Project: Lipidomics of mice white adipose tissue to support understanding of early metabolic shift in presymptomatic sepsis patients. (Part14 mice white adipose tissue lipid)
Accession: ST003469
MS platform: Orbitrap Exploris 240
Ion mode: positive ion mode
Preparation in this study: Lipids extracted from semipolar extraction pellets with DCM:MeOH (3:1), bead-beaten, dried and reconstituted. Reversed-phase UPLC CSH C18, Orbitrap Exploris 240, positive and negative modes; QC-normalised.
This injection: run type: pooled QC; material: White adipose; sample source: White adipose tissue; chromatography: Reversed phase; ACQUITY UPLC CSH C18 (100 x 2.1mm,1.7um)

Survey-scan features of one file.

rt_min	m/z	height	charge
0.55	243.183	3.8e7	2
0.55	384.772	2.5e7	2
0.55	485.359	2.2e7	1
0.57	202.180	5.5e7	1
0.58	316.212	9.8e7	1
0.59	599.390	3.1e7	1
0.59	300.217	1.2e7	-
0.60	221.111	4.7e8	1
0.62	238.099	3.7e9	1
0.62	207.057	1.8e8	1
0.62	220.089	1.3e8	1
0.62	202.078	6.0e7	1
0.63	203.086	1.1e7	-
0.64	430.243	2.0e7	1
0.65	238.087	2.2e7	-
0.72	205.079	9.8e7	1
0.72	471.073	1.3e7	1
0.73	393.286	1.3e7	1
0.73	376.259	1.0e7	1
0.74	652.304	1.1e8	1
0.74	449.348	2.5e7	1
0.75	415.211	9.7e8	1
0.75	488.301	4.2e8	1
0.75	432.238	3.0e8	1
0.75	460.269	2.0e8	1
0.75	846.442	6.7e7	1
0.75	474.285	5.2e7	1
0.75	281.138	2.3e7	1
0.75	458.254	2.0e7	1
0.75	453.167	1.8e7	1
0.75	295.118	1.6e7	1
0.75	397.201	1.3e7	1
0.75	437.193	1.2e7	1
0.77	250.119	2.0e7	1
0.83	355.070	1.4e7	1
0.89	223.064	2.4e7	-
1.08	297.082	3.0e8	1
1.08	223.064	2.1e8	-
1.08	389.112	1.5e8	1
1.08	299.062	1.4e8	1
1.08	371.101	9.7e7	1
1.08	225.043	3.6e7	-
1.08	281.051	3.6e7	-
1.08	224.062	2.8e7	1
1.08	227.022	1.0e7	-
1.08	248.059	8.8e6	-
1.09	225.060	2.1e7	-
1.09	355.070	2.0e7	1
1.09	202.078	1.2e7	1
1.09	520.340	1.1e7	1
1.10	434.170	1.5e7	1
1.10	411.094	1.3e7	1
1.23	356.389	1.9e7	1
1.35	522.355	1.0e7	1
1.36	496.340	2.9e7	1
1.38	449.079	1.2e7	1
1.42	463.131	9.7e8	1
1.42	445.120	3.7e8	1
1.42	298.082	1.0e8	-
1.42	299.078	5.7e7	1
1.42	300.061	4.3e7	-
1.42	225.060	4.0e7	-
1.42	429.089	2.7e7	1
1.42	529.399	1.1e7	1
1.42	486.113	1.0e7	-
1.44	371.101	5.1e8	1
1.44	297.082	4.7e8	-
1.44	223.064	4.0e8	-
1.44	480.157	2.1e8	1
1.44	299.062	1.9e8	-
1.44	355.070	7.3e7	1
1.44	281.051	5.8e7	-
1.44	225.043	5.1e7	-
1.44	224.062	4.8e7	1
1.44	202.078	3.0e7	1
1.44	301.058	2.6e7	1
1.44	467.125	2.2e7	1
1.44	227.022	1.6e7	-
1.44	248.059	1.1e7	-
1.44	282.051	1.1e7	-
1.44	207.033	9.6e6	-
1.45	508.188	6.0e7	1
1.46	485.113	2.2e7	-
1.46	522.204	1.3e7	1
1.46	604.363	1.0e7	1
1.47	501.086	1.5e7	1
1.53	523.097	1.9e7	1
1.53	540.124	1.5e7	1
1.58	355.070	2.5e7	1
1.59	654.332	9.1e6	1
1.73	505.087	8.9e6	1
1.73	523.097	8.8e6	1
1.88	523.097	2.9e7	1
1.93	524.371	1.7e7	1
2.00	281.052	1.5e7	-
2.02	554.176	2.1e9	1
2.02	371.101	1.9e9	1
2.02	537.149	4.6e8	1
2.02	355.070	1.8e8	1
2.02	299.062	3.2e7	-
2.02	225.043	3.0e7	-
2.02	375.094	2.3e7	1
2.02	559.131	1.9e7	1
2.02	225.061	1.4e7	-
2.02	285.009	1.1e7	-
2.02	268.978	9.4e6	-
2.03	519.139	1.6e8	1
2.03	223.064	1.1e8	-
2.03	202.078	5.5e7	1
2.03	445.120	3.1e7	1
2.03	297.082	2.9e7	1
2.03	315.093	2.3e7	1
2.03	203.086	1.4e7	-
2.03	227.022	9.2e6	-
2.04	582.207	9.5e7	1
2.04	224.062	1.2e7	-
2.06	575.105	1.8e7	-
2.06	596.223	1.8e7	1
2.08	284.331	1.0e7	1
2.19	686.574	1.1e7	1
2.19	353.266	8.9e6	1
2.20	447.099	1.0e7	1
2.21	691.530	1.2e7	1
2.23	614.143	9.5e6	1
2.25	371.101	2.9e8	1
2.25	440.410	1.3e8	1
2.25	355.070	4.5e7	1
2.25	448.185	1.1e7	1
2.29	690.141	1.7e7	1
2.30	540.124	2.3e7	1
2.30	523.097	1.7e7	1
2.37	519.139	1.7e7	1
2.38	704.193	9.3e6	1
2.43	690.141	4.2e7	1
2.44	447.099	2.7e7	1
2.44	537.149	1.6e7	1
2.45	429.089	5.7e7	1
2.61	447.099	1.0e7	1
2.92	656.226	1.2e8	1
2.92	649.123	1.7e7	-
2.92	671.243	1.2e7	-
2.92	672.240	9.6e6	-
2.92	429.088	9.4e6	-
2.93	203.086	1.5e7	-
2.93	630.261	1.1e7	-
2.94	628.195	4.1e9	1
2.94	371.101	4.5e8	1
2.94	611.168	1.9e8	1
2.94	445.120	1.4e8	1
2.94	355.070	8.0e7	1
2.94	202.078	6.7e7	1
2.94	224.062	4.0e7	1
2.94	389.112	2.8e7	1
2.94	225.043	2.3e7	-
2.94	299.062	1.8e7	1
2.94	285.010	1.1e7	-
2.94	630.138	1.0e7	-
2.94	375.095	8.7e6	-
2.95	223.064	3.1e8	-
2.95	593.158	1.1e8	1
2.95	225.060	3.4e7	-
2.96	633.151	1.7e7	1
2.96	241.074	1.5e7	-
2.96	297.082	1.2e7	-
2.97	628.107	1.1e7	-
2.99	651.123	9.2e6	-
3.00	670.242	1.9e7	-
3.10	688.162	9.4e6	1
3.13	764.159	9.9e6	1
3.17	742.637	1.1e7	1
3.18	381.298	2.5e7	1
3.18	747.592	2.1e7	1
3.18	801.576	1.0e7	1
3.19	690.139	1.2e7	1
3.21	614.143	9.5e7	1
3.22	593.158	1.9e7	1
3.24	445.120	5.7e8	1
3.24	522.204	4.7e8	1
3.24	429.089	3.4e7	1
3.24	550.235	2.0e7	1
3.24	505.178	1.5e7	1
3.24	449.115	1.4e7	1
3.24	202.078	1.2e7	1
3.26	630.172	4.1e7	1
3.28	554.176	1.2e8	1
3.28	447.099	2.5e7	1
3.29	468.441	8.0e7	1
3.29	519.139	7.3e7	1
3.29	503.107	2.7e7	1
3.30	611.168	2.6e7	1
3.30	778.211	1.5e7	1
3.30	524.130	1.4e7	1
3.30	507.103	1.1e7	1
3.31	630.195	3.4e7	1
3.31	521.118	2.4e7	1
3.31	656.226	1.8e7	1
3.31	568.192	1.3e7	1
3.35	371.316	1.8e7	1
3.35	593.158	1.4e7	1
3.45	371.101	1.1e8	1
